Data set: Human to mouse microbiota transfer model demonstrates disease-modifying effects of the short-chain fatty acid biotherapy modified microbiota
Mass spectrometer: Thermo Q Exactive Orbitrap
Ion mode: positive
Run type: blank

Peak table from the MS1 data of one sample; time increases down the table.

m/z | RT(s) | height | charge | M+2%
227.086 | 8 | 8.3e4 | - | -
218.102 | 10 | 1.3e5 | - | -
365.207 | 11 | 1.3e5 | - | -
110.071 | 12 | 1.8e5 | - | -
128.082 | 12 | 1.5e5 | - | -
101.071 | 12 | 1.1e5 | - | -
250.189 | 12 | 1.0e5 | - | -
137.071 | 12 | 9.3e4 | - | -
340.303 | 14 | 1.4e5 | - | -
358.233 | 15 | 1.1e5 | - | -
176.140 | 16 | 8.3e4 | - | -
402.883 | 17 | 1.4e5 | - | -
356.856 | 17 | 9.9e4 | - | -
210.149 | 17 | 9.2e4 | - | -
212.033 | 18 | 8.2e4 | - | -
292.877 | 20 | 1.1e5 | - | -
702.497 | 20 | 1.0e5 | - | -
186.945 | 21 | 1.1e5 | - | -
150.055 | 21 | 9.0e4 | - | -
193.143 | 23 | 8.5e4 | - | -
496.300 | 24 | 1.1e5 | - | -
227.086 | 24 | 1.1e5 | - | -
129.957 | 24 | 9.3e4 | - | -
98.071 | 24 | 8.8e4 | - | -
179.107 | 25 | 1.1e5 | - | -
121.065 | 26 | 8.5e4 | - | -
453.278 | 27 | 1.5e5 | - | -
185.165 | 27 | 1.0e5 | - | -
144.066 | 27 | 9.9e4 | - | -
548.865 | 28 | 8.9e4 | - | -
211.108 | 28 | 8.9e4 | - | -
140.127 | 28 | 8.6e4 | - | -
286.213 | 28 | 8.5e4 | - | -
100.112 | 29 | 1.3e5 | - | -
277.180 | 29 | 1.0e5 | - | -
358.918 | 29 | 8.8e4 | - | -
103.087 | 30 | 1.5e5 | - | -
96.957 | 30 | 1.0e5 | - | -
162.076 | 30 | 8.9e4 | - | -
356.856 | 32 | 9.9e4 | - | -
175.087 | 34 | 1.2e5 | - | -
453.410 | 35 | 1.3e5 | - | -
161.092 | 35 | 1.2e5 | - | -
340.118 | 35 | 9.9e4 | - | -
464.883 | 35 | 1.2e5 | - | -
202.119 | 35 | 9.5e4 | - | -
324.217 | 35 | 9.4e4 | - | -
278.212 | 37 | 1.5e5 | - | -
98.071 | 38 | 1.4e5 | - | -
204.124 | 38 | 1.1e5 | - | -
351.752 | 40 | 1.5e5 | - | -
128.082 | 40 | 1.1e5 | - | -
240.143 | 40 | 1.0e5 | - | -
159.092 | 40 | 9.5e4 | - | -
233.187 | 40 | 8.9e4 | - | -
700.627 | 41 | 1.0e5 | - | -
280.176 | 41 | 9.1e4 | - | -
90.091 | 41 | 8.5e4 | - | -
456.352 | 44 | 1.3e5 | - | -
292.877 | 44 | 1.1e5 | - | -
316.285 | 44 | 8.8e4 | - | -
374.858 | 45 | 1.1e5 | - | -
246.134 | 45 | 9.0e4 | - | -
308.886 | 46 | 9.5e4 | - | -
224.186 | 46 | 9.4e4 | - | -
158.081 | 46 | 8.9e4 | - | -
100.112 | 49 | 1.1e5 | - | -
252.145 | 50 | 9.4e4 | - | -
340.119 | 50 | 8.5e4 | - | -
137.984 | 51 | 1.2e5 | - | -
355.223 | 51 | 9.4e4 | - | -
548.866 | 52 | 1.1e5 | - | -
303.146 | 52 | 1.1e5 | - | -
137.071 | 52 | 9.4e4 | - | -
102.091 | 53 | 3.5e5 | - | -
122.547 | 53 | 1.2e5 | - | -
340.328 | 53 | 9.2e4 | - | -
446.847 | 54 | 8.9e4 | - | -
125.071 | 55 | 9.7e4 | - | -
226.905 | 57 | 1.1e5 | - | -
158.097 | 58 | 1.2e5 | - | -
256.059 | 58 | 1.1e5 | - | -
700.627 | 58 | 9.8e4 | - | -
124.040 | 59 | 9.6e4 | - | -
324.217 | 60 | 1.0e5 | - | -
158.081 | 60 | 8.8e4 | - | -
125.107 | 60 | 8.2e4 | - | -
357.283 | 61 | 9.5e4 | - | -
240.143 | 61 | 8.5e4 | - | -
308.886 | 63 | 1.1e5 | - | -
152.071 | 63 | 9.0e4 | - | -
252.145 | 64 | 9.8e4 | - | -
277.732 | 64 | 8.5e4 | - | -
212.936 | 65 | 1.2e5 | - | -
89.071 | 66 | 1.1e5 | - | -
303.146 | 66 | 1.1e5 | - | -
374.857 | 66 | 1.0e5 | - | -
222.113 | 66 | 9.0e4 | - | -
334.873 | 66 | 8.6e4 | - | -
156.102 | 68 | 1.3e5 | - | -
340.302 | 68 | 1.1e5 | - | -
226.108 | 68 | 9.0e4 | - | -
233.187 | 69 | 1.1e5 | - | -
335.870 | 69 | 8.2e4 | - | -
137.071 | 70 | 1.0e5 | - | -
372.249 | 70 | 9.5e4 | - | -
154.087 | 70 | 9.4e4 | - | -
110.071 | 71 | 1.0e5 | - | -
285.201 | 71 | 1.0e5 | - | -
396.848 | 71 | 9.4e4 | - | -
129.102 | 71 | 8.7e4 | - | -
384.221 | 71 | 8.3e4 | - | -
293.161 | 72 | 9.7e4 | - | -
204.124 | 72 | 9.7e4 | - | -
496.300 | 73 | 1.2e5 | - | -
164.067 | 73 | 1.1e5 | - | -
111.092 | 73 | 1.0e5 | - | -
452.356 | 73 | 9.9e4 | - | -
632.849 | 74 | 8.6e4 | - | -
401.248 | 75 | 9.4e4 | - | -
246.134 | 75 | 8.6e4 | - | -
158.081 | 76 | 1.1e5 | - | -
90.091 | 76 | 8.4e4 | - | -
142.123 | 78 | 1.2e5 | - | -
268.191 | 79 | 9.7e4 | - | -
85.064 | 80 | 1.3e5 | - | -
235.118 | 81 | 1.0e5 | - | -
98.071 | 82 | 1.5e5 | - | -
102.091 | 83 | 3.5e5 | - | -
101.071 | 83 | 1.4e5 | - | -
100.112 | 83 | 1.3e5 | - | -
158.118 | 83 | 1.0e5 | - | -
128.082 | 84 | 1.4e5 | - | -
277.180 | 84 | 1.1e5 | - | -
372.250 | 84 | 8.4e4 | - | -
250.051 | 84 | 8.3e4 | - | -
250.189 | 87 | 9.8e4 | - | -
300.204 | 89 | 1.4e5 | - | -
246.134 | 89 | 1.1e5 | - | -
340.328 | 89 | 8.7e4 | - | -
166.975 | 89 | 8.5e4 | - | -
175.087 | 89 | 8.4e4 | - | -
154.087 | 90 | 9.0e4 | - | -
454.381 | 90 | 8.7e4 | - | -
358.918 | 91 | 8.6e4 | - | -
210.149 | 92 | 1.0e5 | - | -
130.098 | 93 | 9.7e4 | - | -
374.858 | 95 | 8.9e4 | - | -
150.055 | 98 | 1.2e5 | - | -
100.112 | 99 | 1.1e5 | - | -
235.118 | 99 | 8.4e4 | - | -
342.267 | 100 | 9.9e4 | - | -
203.956 | 102 | 1.1e5 | - | -
308.886 | 102 | 1.1e5 | - | -
125.071 | 102 | 1.0e5 | - | -
148.097 | 102 | 9.9e4 | - | -
360.181 | 102 | 9.4e4 | - | -
186.945 | 102 | 9.1e4 | - | -
159.092 | 102 | 8.7e4 | - | -
256.177 | 103 | 8.7e4 | - | -
173.081 | 104 | 1.0e5 | - | -
132.965 | 104 | 9.0e4 | - | -
698.545 | 104 | 8.7e4 | - | -
486.867 | 104 | 8.6e4 | - | -
401.248 | 105 | 1.2e5 | - | -
452.357 | 105 | 1.1e5 | - | -
334.873 | 105 | 1.0e5 | - | -
129.102 | 105 | 1.0e5 | - | -
446.847 | 105 | 9.1e4 | - | -
88.076 | 106 | 2.7e5 | - | -
340.302 | 106 | 1.4e5 | - | -
110.071 | 106 | 1.2e5 | - | -
262.144 | 106 | 9.3e4 | - | -
96.957 | 107 | 8.4e4 | - | -
212.033 | 108 | 1.0e5 | - | -
103.087 | 109 | 2.3e5 | - | -
89.071 | 109 | 9.9e4 | - | -
261.122 | 111 | 8.6e4 | - | -
114.055 | 112 | 9.1e4 | - | -
453.278 | 112 | 1.2e5 | - | -
340.191 | 112 | 9.0e4 | - | -
224.186 | 112 | 8.7e4 | - | -
380.875 | 113 | 1.6e5 | - | -
102.034 | 113 | 1.2e5 | - | -
100.112 | 114 | 1.2e5 | - | -
436.343 | 114 | 9.5e4 | - | -
223.155 | 114 | 9.3e4 | - | -
358.918 | 115 | 8.3e4 | - | -
103.087 | 116 | 3.3e5 | - | -
202.119 | 116 | 9.7e4 | - | -
296.052 | 117 | 1.0e5 | - | -
111.092 | 117 | 8.6e4 | - | -
88.076 | 118 | 3.0e5 | - | -
220.133 | 119 | 9.4e4 | - | -
146.926 | 120 | 8.5e4 | - | -
179.107 | 121 | 9.0e4 | - | -
285.201 | 122 | 8.4e4 | - | -
402.883 | 126 | 1.3e5 | - | -
453.410 | 126 | 1.1e5 | - | -
698.544 | 126 | 8.9e4 | - | -
161.092 | 128 | 1.0e5 | - | -
186.945 | 128 | 8.3e4 | - | -
250.189 | 129 | 9.6e4 | - | -
269.129 | 131 | 8.9e4 | - | -
227.086 | 132 | 1.3e5 | - | -
172.097 | 132 | 9.5e4 | - | -
340.227 | 133 | 1.2e5 | - | -
293.161 | 133 | 1.1e5 | - | -
384.222 | 133 | 8.3e4 | - | -
113.071 | 134 | 3.3e5 | - | -
110.071 | 134 | 3.0e5 | - | -
114.066 | 134 | 2.6e5 | - | -
128.082 | 134 | 2.4e5 | - | -
122.072 | 134 | 2.2e5 | - | -
124.087 | 134 | 2.1e5 | - | -
126.066 | 134 | 1.7e5 | - | -
97.076 | 134 | 1.5e5 | - | -
125.071 | 134 | 1.5e5 | - | -
99.055 | 134 | 1.4e5 | - | -
125.082 | 134 | 1.3e5 | - | -
136.087 | 134 | 1.3e5 | - | -
180.087 | 134 | 1.2e5 | - | -
148.097 | 134 | 9.0e4 | - | -
158.097 | 136 | 9.9e4 | - | -
700.627 | 136 | 9.0e4 | - | -
274.936 | 136 | 8.7e4 | - | -
222.113 | 136 | 8.4e4 | - | -
105.954 | 137 | 9.3e4 | - | -
103.087 | 138 | 2.4e5 | - | -
498.342 | 138 | 9.2e4 | - | -
724.570 | 138 | 8.2e4 | - | -
316.285 | 138 | 8.3e4 | - | -
125.108 | 138 | 8.2e4 | - | -
453.278 | 139 | 1.2e5 | - | -
223.155 | 139 | 8.3e4 | - | -
632.849 | 141 | 8.3e4 | - | -
179.107 | 143 | 8.2e4 | - | -
142.050 | 144 | 1.1e5 | - | -
334.873 | 144 | 1.0e5 | - | -
100.112 | 146 | 1.3e5 | - | -
156.139 | 146 | 9.0e4 | - | -
452.357 | 147 | 9.8e4 | - | -
356.856 | 149 | 1.3e5 | - | -
360.181 | 149 | 9.1e4 | - | -
90.091 | 149 | 8.7e4 | - | -
340.217 | 150 | 1.8e5 | - | -
453.278 | 150 | 1.3e5 | - | -
401.247 | 150 | 1.0e5 | - | -
146.093 | 151 | 3.6e5 | - | -
340.303 | 151 | 1.2e5 | - | -
297.145 | 151 | 8.2e4 | - | -
548.867 | 152 | 1.1e5 | - | -
682.520 | 154 | 1.2e5 | - | -
296.051 | 154 | 9.4e4 | - | -
173.081 | 154 | 9.3e4 | - | -
129.066 | 154 | 8.3e4 | - | -
222.113 | 155 | 9.4e4 | - | -
188.103 | 156 | 8.4e4 | - | -
340.329 | 157 | 1.2e5 | - | -
453.410 | 158 | 9.6e4 | - | -
203.956 | 158 | 8.8e4 | - | -
106.972 | 159 | 1.1e5 | - | -
446.847 | 159 | 9.6e4 | - | -
110.071 | 160 | 1.5e5 | - | -
166.975 | 160 | 9.1e4 | - | -
115.087 | 160 | 8.8e4 | - | -
211.108 | 161 | 1.1e5 | - | -
362.023 | 161 | 8.8e4 | - | -
186.945 | 163 | 1.0e5 | - | -
413.289 | 163 | 9.9e4 | - | -
88.076 | 164 | 2.9e5 | - | -
127.087 | 164 | 1.2e5 | - | -
140.082 | 165 | 3.7e5 | - | -
122.072 | 165 | 2.1e5 | - | -
156.077 | 165 | 1.5e5 | - | -
117.066 | 165 | 1.1e5 | - | -
166.098 | 165 | 9.9e4 | - | -
285.201 | 165 | 9.9e4 | - | -
111.092 | 165 | 8.7e4 | - | -
340.303 | 165 | 1.3e5 | - | -
262.144 | 166 | 9.4e4 | - | -
292.877 | 168 | 1.1e5 | - | -
215.077 | 168 | 8.8e4 | - | -
158.097 | 169 | 1.0e5 | - | -
114.066 | 170 | 1.0e5 | - | -
103.087 | 171 | 3.8e5 | - | -
101.071 | 171 | 1.7e5 | - | -
166.087 | 171 | 1.3e5 | - | -
168.066 | 172 | 9.2e4 | - | -
85.076 | 173 | 1.7e5 | - | -
357.283 | 174 | 1.2e5 | - | -
340.328 | 177 | 1.0e5 | - | -
372.250 | 178 | 9.5e4 | - | -
124.040 | 179 | 9.9e4 | - | -
401.247 | 179 | 9.5e4 | - | -
486.867 | 179 | 9.1e4 | - | -
280.176 | 179 | 8.7e4 | - | -
456.353 | 180 | 1.1e5 | - | -
103.087 | 182 | 3.6e5 | - | -
210.149 | 182 | 9.1e4 | - | -
100.112 | 183 | 1.5e5 | - | -
187.108 | 184 | 8.8e4 | - | -
256.165 | 186 | 8.6e4 | - | -
250.189 | 187 | 9.3e4 | - | -
129.102 | 187 | 9.1e4 | - | -
1194.821 | 188 | 3.0e5 | - | -
144.066 | 188 | 1.2e5 | - | -
496.300 | 190 | 9.8e4 | - | -
1195.823 | 191 | 2.3e5 | 1 | -
760.221 | 191 | 1.5e5 | - | -
129.957 | 191 | 9.8e4 | - | -
384.221 | 191 | 9.4e4 | - | -
358.918 | 191 | 8.9e4 | - | -
685.436 | 191 | 1.4e5 | - | -
180.087 | 191 | 1.1e5 | - | -
462.148 | 192 | 3.6e5 | 1 | 36
384.327 | 192 | 1.1e5 | - | -
758.222 | 193 | 3.1e5 | 1 | -
688.200 | 193 | 1.3e5 | - | -
447.347 | 193 | 1.1e5 | - | -
625.239 | 193 | 9.5e4 | - | -
492.404 | 193 | 9.3e4 | - | -
235.118 | 193 | 9.2e4 | - | -
356.856 | 193 | 8.6e4 | - | -
98.071 | 194 | 2.7e5 | - | -
101.071 | 194 | 1.3e5 | - | -
292.877 | 194 | 8.9e4 | - | -
103.087 | 195 | 2.7e5 | - | -
340.217 | 195 | 1.8e5 | - | -
124.087 | 195 | 1.5e5 | - | -
226.905 | 195 | 1.4e5 | - | -
220.133 | 195 | 1.2e5 | - | -
554.176 | 195 | 1.2e5 | - | -
372.251 | 195 | 1.0e5 | - | -
208.170 | 195 | 8.6e4 | - | -
419.316 | 196 | 1.9e5 | - | -
172.097 | 196 | 9.2e4 | - | -
125.071 | 196 | 9.0e4 | - | -
436.343 | 197 | 2.8e5 | 1 | -
281.052 | 197 | 9.1e4 | - | -
254.103 | 197 | 8.8e4 | - | -
445.121 | 198 | 1.7e5 | - | -
215.077 | 199 | 1.0e5 | - | -
371.316 | 199 | 1.0e5 | - | -
340.182 | 199 | 8.4e4 | - | -
431.385 | 200 | 3.7e5 | - | -
379.238 | 200 | 3.4e5 | - | -
720.554 | 200 | 1.3e5 | - | -
158.082 | 200 | 1.1e5 | - | -
246.134 | 200 | 1.0e5 | - | -
212.033 | 200 | 9.5e4 | - | -
392.288 | 202 | 1.7e5 | - | -
692.523 | 202 | 1.3e5 | - | -
464.374 | 202 | 1.1e5 | - | -
416.375 | 202 | 9.3e4 | - | -
111.121 | 203 | 1.0e5 | - | -
256.166 | 203 | 9.7e4 | - | -
240.124 | 203 | 8.4e4 | - | -
348.275 | 203 | 8.2e4 | - | -
252.159 | 203 | 1.3e5 | - | -
389.112 | 203 | 1.3e5 | - | -
152.071 | 203 | 9.1e4 | - | -
394.244 | 204 | 3.5e5 | - | -
299.258 | 204 | 1.4e5 | - | -
342.265 | 204 | 1.3e5 | - | -
304.178 | 204 | 1.1e5 | - | -
212.937 | 204 | 1.0e5 | - | -
296.051 | 204 | 9.0e4 | - | -
95.060 | 204 | 8.4e4 | - | -
378.358 | 205 | 3.3e5 | - | -
339.346 | 205 | 1.5e5 | - | -
432.388 | 205 | 1.4e5 | - | -
314.270 | 205 | 9.9e4 | - | -
222.113 | 205 | 8.2e4 | - | -
422.275 | 206 | 3.3e5 | 1 | -
331.321 | 206 | 2.1e5 | - | -
480.158 | 206 | 1.4e5 | - | -
702.497 | 206 | 1.2e5 | - | -
371.101 | 206 | 1.1e5 | - | -
150.055 | 206 | 1.0e5 | - | -
106.972 | 206 | 9.1e4 | - | -
297.145 | 206 | 8.8e4 | - | -
813.685 | 207 | 1.6e5 | - | -
816.703 | 207 | 1.4e5 | - | -
89.071 | 207 | 1.2e5 | - | -
240.154 | 207 | 1.2e5 | - | -
166.089 | 207 | 1.1e5 | - | -
147.960 | 207 | 8.7e4 | - | -
156.139 | 207 | 8.3e4 | - | -
344.316 | 208 | 2.1e5 | - | -
472.377 | 208 | 1.8e5 | - | -
128.082 | 208 | 1.7e5 | - | -
193.143 | 208 | 1.3e5 | - | -
277.731 | 208 | 1.0e5 | - | -
190.108 | 209 | 1.9e5 | - | -
356.207 | 209 | 1.2e5 | - | -
536.125 | 209 | 1.1e5 | - | -
437.347 | 209 | 1.1e5 | - | -
144.066 | 210 | 1.3e5 | - | -
427.354 | 210 | 1.2e5 | - | -
